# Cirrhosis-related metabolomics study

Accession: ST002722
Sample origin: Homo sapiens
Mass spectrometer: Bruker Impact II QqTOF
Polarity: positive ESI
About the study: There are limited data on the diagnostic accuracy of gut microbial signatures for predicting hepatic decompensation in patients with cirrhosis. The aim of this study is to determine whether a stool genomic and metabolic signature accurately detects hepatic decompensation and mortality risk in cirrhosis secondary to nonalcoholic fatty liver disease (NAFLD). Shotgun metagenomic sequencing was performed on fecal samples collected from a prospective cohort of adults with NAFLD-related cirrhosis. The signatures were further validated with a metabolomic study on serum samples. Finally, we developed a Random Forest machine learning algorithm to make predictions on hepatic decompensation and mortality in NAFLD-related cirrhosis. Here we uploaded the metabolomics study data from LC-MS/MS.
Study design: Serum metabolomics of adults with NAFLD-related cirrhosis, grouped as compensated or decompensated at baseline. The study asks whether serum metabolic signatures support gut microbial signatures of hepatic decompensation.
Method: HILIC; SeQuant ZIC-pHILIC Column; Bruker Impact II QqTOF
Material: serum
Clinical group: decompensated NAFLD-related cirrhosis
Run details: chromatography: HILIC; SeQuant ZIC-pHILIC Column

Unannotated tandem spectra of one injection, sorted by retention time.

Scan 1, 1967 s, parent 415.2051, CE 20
-----
119.0867 [10000]
-----

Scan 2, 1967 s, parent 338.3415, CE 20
-----
90.0556 [10000]
338.3434 [4614]
-----

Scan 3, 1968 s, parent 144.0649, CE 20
-----
98.0961 [10000]
-----

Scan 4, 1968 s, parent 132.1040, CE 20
-----
86.0964 [10000]
89.0709 [1747]
-----

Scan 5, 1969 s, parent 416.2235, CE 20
-----
119.0873 [10000]
135.0821 [2646]
-----

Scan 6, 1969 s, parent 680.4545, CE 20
-----
663.4595 [10000]
664.4609 [4954]
607.3930 [2028]
665.4604 [984]
-----

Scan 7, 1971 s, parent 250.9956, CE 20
-----
223.9762 [10000]
241.9885 [6787]
196.9666 [5708]
-----

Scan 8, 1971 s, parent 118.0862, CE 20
-----
72.0810 [10000]
-----

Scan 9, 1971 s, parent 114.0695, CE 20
-----
70.0655 [10000]
114.0661 [6768]
-----

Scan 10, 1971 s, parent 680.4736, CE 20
-----
663.4565 [10000]
664.4585 [5112]
607.3890 [1769]
665.4638 [1407]
-----

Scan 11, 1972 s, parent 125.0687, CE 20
-----
125.0725 [10000]
-----

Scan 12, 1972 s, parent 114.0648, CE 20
-----
114.0668 [10000]
70.0658 [8799]
-----

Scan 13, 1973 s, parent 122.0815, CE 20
-----
122.0975 [10000]
-----

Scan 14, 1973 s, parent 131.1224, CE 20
-----
86.0967 [10000]
89.0708 [2076]
131.1191 [1699]
-----

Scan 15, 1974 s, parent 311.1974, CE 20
-----
91.0547 [10000]
311.2018 [4504]
149.0265 [2795]
-----

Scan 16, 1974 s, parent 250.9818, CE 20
-----
223.9775 [10000]
241.9882 [7671]
196.9664 [4470]
-----

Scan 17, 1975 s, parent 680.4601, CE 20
-----
663.4579 [10000]
664.4627 [4478]
607.3915 [2064]
665.4661 [1237]
608.3961 [922]
-----

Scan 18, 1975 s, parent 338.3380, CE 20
-----
90.0549 [10000]
338.3405 [8940]
-----

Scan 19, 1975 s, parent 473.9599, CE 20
-----
473.9591 [10000]
464.9597 [8359]
-----

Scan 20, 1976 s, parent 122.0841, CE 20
-----
122.0977 [10000]
-----

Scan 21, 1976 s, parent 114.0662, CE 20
-----
114.0678 [10000]
70.0650 [9419]
-----

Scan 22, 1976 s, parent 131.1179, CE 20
-----
86.0964 [10000]
131.1199 [1732]
-----

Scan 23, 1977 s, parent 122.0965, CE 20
-----
122.0976 [10000]
-----

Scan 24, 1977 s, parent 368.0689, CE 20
-----
72.0813 [10000]
118.0875 [8872]
-----

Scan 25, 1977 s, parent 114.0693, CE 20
-----
114.0681 [10000]
70.0656 [8726]
-----

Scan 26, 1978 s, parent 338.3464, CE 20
-----
90.0552 [10000]
-----

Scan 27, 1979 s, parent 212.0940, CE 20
-----
168.0780 [10000]
-----

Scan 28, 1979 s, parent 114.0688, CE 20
-----
114.0675 [10000]
70.0651 [9946]
-----

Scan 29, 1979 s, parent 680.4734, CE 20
-----
663.4551 [10000]
664.4590 [5479]
607.3958 [1627]
665.4651 [1438]
608.3982 [1111]
-----

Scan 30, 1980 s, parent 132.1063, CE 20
-----
86.0963 [10000]
-----

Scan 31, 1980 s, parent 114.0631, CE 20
-----
114.0664 [10000]
70.0655 [5581]
-----

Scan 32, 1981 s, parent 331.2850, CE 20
-----
91.0550 [10000]
149.0247 [4636]
-----

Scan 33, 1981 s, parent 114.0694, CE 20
-----
70.0652 [10000]
114.0668 [7817]
-----

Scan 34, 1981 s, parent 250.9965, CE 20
-----
241.9879 [10000]
223.9775 [7944]
196.9658 [6416]
-----

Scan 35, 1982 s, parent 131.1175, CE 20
-----
86.0971 [10000]
131.1188 [2426]
-----

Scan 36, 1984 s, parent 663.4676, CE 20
-----
663.4583 [10000]
-----

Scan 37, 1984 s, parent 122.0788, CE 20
-----
122.0975 [10000]
-----

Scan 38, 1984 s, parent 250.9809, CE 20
-----
223.9764 [10000]
241.9883 [8525]
196.9657 [6128]
-----

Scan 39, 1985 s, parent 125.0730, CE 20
-----
125.0716 [10000]
84.0445 [5708]
-----

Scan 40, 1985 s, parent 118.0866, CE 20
-----
72.0808 [10000]
-----

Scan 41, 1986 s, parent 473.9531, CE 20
-----
473.9558 [10000]
-----

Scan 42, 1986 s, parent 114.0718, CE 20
-----
70.0647 [10000]
-----

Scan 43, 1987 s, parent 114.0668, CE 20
-----
70.0650 [10000]
114.0670 [8696]
-----

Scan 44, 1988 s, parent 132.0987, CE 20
-----
86.0965 [10000]
-----

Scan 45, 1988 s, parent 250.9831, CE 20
-----
223.9765 [10000]
241.9877 [9316]
196.9662 [6230]
-----

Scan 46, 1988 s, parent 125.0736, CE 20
-----
125.0716 [10000]
-----

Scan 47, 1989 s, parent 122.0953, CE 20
-----
122.0978 [10000]
-----

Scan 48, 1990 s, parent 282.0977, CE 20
-----
73.0283 [10000]
-----

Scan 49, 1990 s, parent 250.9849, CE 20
-----
223.9778 [10000]
241.9882 [9019]
250.9863 [4722]
196.9662 [4290]
-----

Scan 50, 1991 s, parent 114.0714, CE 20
-----
70.0656 [10000]
-----

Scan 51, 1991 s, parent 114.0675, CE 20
-----
114.0671 [10000]
70.0657 [5557]
-----

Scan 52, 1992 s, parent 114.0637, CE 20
-----
70.0650 [10000]
114.0673 [8696]
-----

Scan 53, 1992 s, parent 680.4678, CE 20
-----
663.4553 [10000]
664.4594 [4036]
607.3967 [1593]
665.4641 [1059]
-----

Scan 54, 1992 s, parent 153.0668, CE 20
-----
95.0602 [10000]
-----

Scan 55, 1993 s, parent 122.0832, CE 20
-----
80.0494 [10000]
-----

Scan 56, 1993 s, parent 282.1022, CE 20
-----
282.1010 [10000]
73.0286 [8516]
265.0035 [5991]
-----

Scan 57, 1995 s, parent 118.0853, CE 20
-----
72.0812 [10000]
-----

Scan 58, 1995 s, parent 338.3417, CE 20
-----
90.0555 [10000]
338.3433 [8643]
-----

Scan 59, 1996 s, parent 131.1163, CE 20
-----
86.0968 [10000]
-----

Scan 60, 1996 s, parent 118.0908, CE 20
-----
72.0809 [10000]
-----

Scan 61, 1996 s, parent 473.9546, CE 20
-----
473.9511 [10000]
464.9556 [8130]
-----

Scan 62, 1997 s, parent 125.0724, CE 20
-----
125.0732 [10000]
-----

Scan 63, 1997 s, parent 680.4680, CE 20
-----
663.4563 [10000]
664.4595 [5283]
607.3926 [2524]
608.3977 [1129]
-----
